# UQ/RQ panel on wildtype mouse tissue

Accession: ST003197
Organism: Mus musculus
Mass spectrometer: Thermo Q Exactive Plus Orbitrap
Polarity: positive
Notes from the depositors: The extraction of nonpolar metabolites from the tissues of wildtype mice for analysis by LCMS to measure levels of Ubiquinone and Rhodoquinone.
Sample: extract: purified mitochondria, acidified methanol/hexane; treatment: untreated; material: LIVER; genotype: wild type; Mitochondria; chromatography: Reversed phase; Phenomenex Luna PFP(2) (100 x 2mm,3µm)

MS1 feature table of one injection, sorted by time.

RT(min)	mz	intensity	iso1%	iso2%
7.30	612.6	6.0e4	47	-
7.30	876.8	1.7e4	-	-
7.31	681.5	5.6e4	-	-
7.31	601.5	1.9e4	-	-
7.32	628.5	4.0e4	33	-
7.32	669.6	2.2e4	40	-
7.32	744.6	1.4e4	-	-
7.33	603.5	1.0e5	-	-
7.33	626.7	3.3e4	62	-
7.34	601.5	1.4e4	-	-
7.37	610.6	3.7e4	-	-
7.37	697.7	1.5e4	-	-
7.38	738.5	1.3e4	-	-
7.39	688.5	2.7e4	-	-
7.39	629.5	1.5e4	-	-
7.40	604.5	4.1e4	-	-
7.40	610.6	3.5e4	-	-
7.40	610.2	2.2e4	-	-
7.40	992.7	2.0e4	85	-
7.40	774.6	1.7e4	-	-
7.40	744.6	1.5e4	-	-
7.40	991.7	1.4e4	-	-
7.41	930.9	3.7e4	48	-
7.41	702.5	1.8e4	-	-
7.42	949.8	8.5e4	81	-
7.42	928.8	6.2e4	57	-
7.42	628.5	4.1e4	-	-
7.42	613.6	2.7e4	-	-
7.42	716.6	2.1e4	-	-
7.43	965.7	4.2e4	-	-
7.43	677.5	2.7e4	-	-
7.43	975.8	2.1e4	82	-
7.43	652.4	1.5e4	-	-
7.43	959.8	1.5e4	-	-
7.44	644.5	4.2e4	-	-
7.44	766.5	3.5e4	-	-
7.44	967.7	3.4e4	53	-
7.44	668.6	3.4e4	-	-
7.44	688.5	3.3e4	-	-
7.44	700.6	1.6e4	-	-
7.45	628.5	3.9e4	38	-
7.46	909.8	8.7e4	-	-
7.46	904.8	8.1e4	38	12
7.47	966.7	3.9e4	-	-
7.47	653.5	1.7e4	31	-
7.47	601.5	1.6e4	-	-
7.47	851.8	1.4e4	-	-
7.48	672.5	3.4e4	-	-
7.48	716.6	2.5e4	51	-
7.48	942.7	2.2e4	-	-
7.48	651.5	2.0e4	-	-
7.48	702.5	2.0e4	61	-
7.48	683.4	1.7e4	-	-
7.49	939.7	5.6e4	71	-
7.49	614.6	4.6e4	-	-
7.49	658.5	2.8e4	-	-
7.49	652.4	2.0e4	-	-
7.49	775.6	1.7e4	-	-
7.49	700.6	1.6e4	-	-
7.49	656.5	1.4e4	-	-
7.49	744.6	1.3e4	-	-
7.50	766.5	3.2e4	-	-
7.50	958.9	1.4e4	-	-
7.51	850.8	5.2e4	-	-
7.52	878.8	6.7e4	-	-
7.52	630.6	2.7e4	-	-
7.53	941.7	5.2e4	-	-
7.53	644.5	3.5e4	-	-
7.53	610.2	2.1e4	-	-
7.53	760.6	2.0e4	-	-
7.53	744.6	1.4e4	-	-
7.56	850.8	8.7e4	65	18
7.56	612.6	5.6e4	-	-
7.56	738.5	1.3e4	-	-
7.57	700.6	1.4e4	-	-
7.58	681.5	4.1e4	-	-
7.58	910.7	3.7e4	-	-
7.58	938.7	2.1e4	-	-
7.58	716.5	2.0e4	-	-
7.59	628.5	3.9e4	-	-
7.59	915.7	3.8e4	-	-
7.59	632.6	2.1e4	-	-
7.60	640.6	2.3e4	-	-
7.60	652.5	1.5e4	-	-
7.63	629.5	1.5e4	-	-
7.64	630.6	3.0e4	-	-
7.64	914.7	2.2e4	-	-
7.64	719.5	1.5e4	-	-
7.64	656.5	1.5e4	-	-
7.64	738.5	1.4e4	-	-
7.64	776.6	1.4e4	-	-
7.64	880.8	1.3e4	-	-
7.65	907.8	4.6e4	72	-
7.66	668.6	4.6e4	-	-
7.66	628.5	4.1e4	-	-
7.66	610.2	2.1e4	-	-
7.67	638.6	2.6e4	-	-
7.67	697.7	1.7e4	-	-
7.67	744.6	1.3e4	-	-
7.69	612.6	6.5e4	-	-
